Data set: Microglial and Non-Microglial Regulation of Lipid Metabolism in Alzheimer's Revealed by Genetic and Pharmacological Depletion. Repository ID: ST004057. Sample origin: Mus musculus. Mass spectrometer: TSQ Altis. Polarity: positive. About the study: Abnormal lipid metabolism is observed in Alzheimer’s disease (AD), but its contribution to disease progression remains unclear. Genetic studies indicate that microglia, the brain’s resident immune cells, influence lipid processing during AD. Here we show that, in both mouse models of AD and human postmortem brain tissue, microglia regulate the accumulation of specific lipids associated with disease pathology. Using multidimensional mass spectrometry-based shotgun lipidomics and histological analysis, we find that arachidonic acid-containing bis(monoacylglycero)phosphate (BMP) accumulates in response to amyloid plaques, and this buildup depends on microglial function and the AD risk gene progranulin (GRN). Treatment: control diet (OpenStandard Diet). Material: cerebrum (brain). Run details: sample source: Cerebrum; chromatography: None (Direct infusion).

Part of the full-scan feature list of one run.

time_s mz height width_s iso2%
394 945.8 2.1e5 10 -
394 627.2 2.0e5 19 -
394 638.8 1.9e5 14 -
394 906.1 1.8e5 18 -
394 950.3 1.8e5 8 -
394 638.0 1.8e5 7 -
394 926.7 1.7e5 13 -
394 611.8 1.6e5 4 -
394 983.5 1.5e5 6 -
395 942.4 2.0e5 14 -
395 610.3 1.9e5 10 -
395 971.6 1.8e5 47 -
395 908.8 1.8e5 14 -
395 997.5 1.8e5 24 -
395 969.9 1.8e5 15 -
395 955.1 1.7e5 13 -
395 963.6 1.7e5 25 -
396 934.7 2.1e5 14 -
396 607.3 1.8e5 157 -
396 867.2 1.8e5 9 -
396 966.9 1.6e5 43 -
396 997.1 1.1e5 10 -
397 885.1 2.1e5 6 -
397 606.5 2.0e5 11 -
397 644.1 1.7e5 9 -
398 905.5 2.1e5 162 -
398 646.7 2.0e5 12 -
398 916.3 1.9e5 8 -
398 878.1 1.7e5 9 -
398 960.6 1.9e5 32 -
398 943.6 1.9e5 154 -
398 980.3 1.7e5 42 -
398 919.9 1.5e5 10 -
399 689.7 2.2e5 9 -
399 720.2 2.0e5 20 -
399 956.6 1.9e5 156 -
399 933.9 1.7e5 34 -
399 941.8 1.7e5 6 -
399 923.6 1.7e5 5 -
399 992.3 1.7e5 20 -
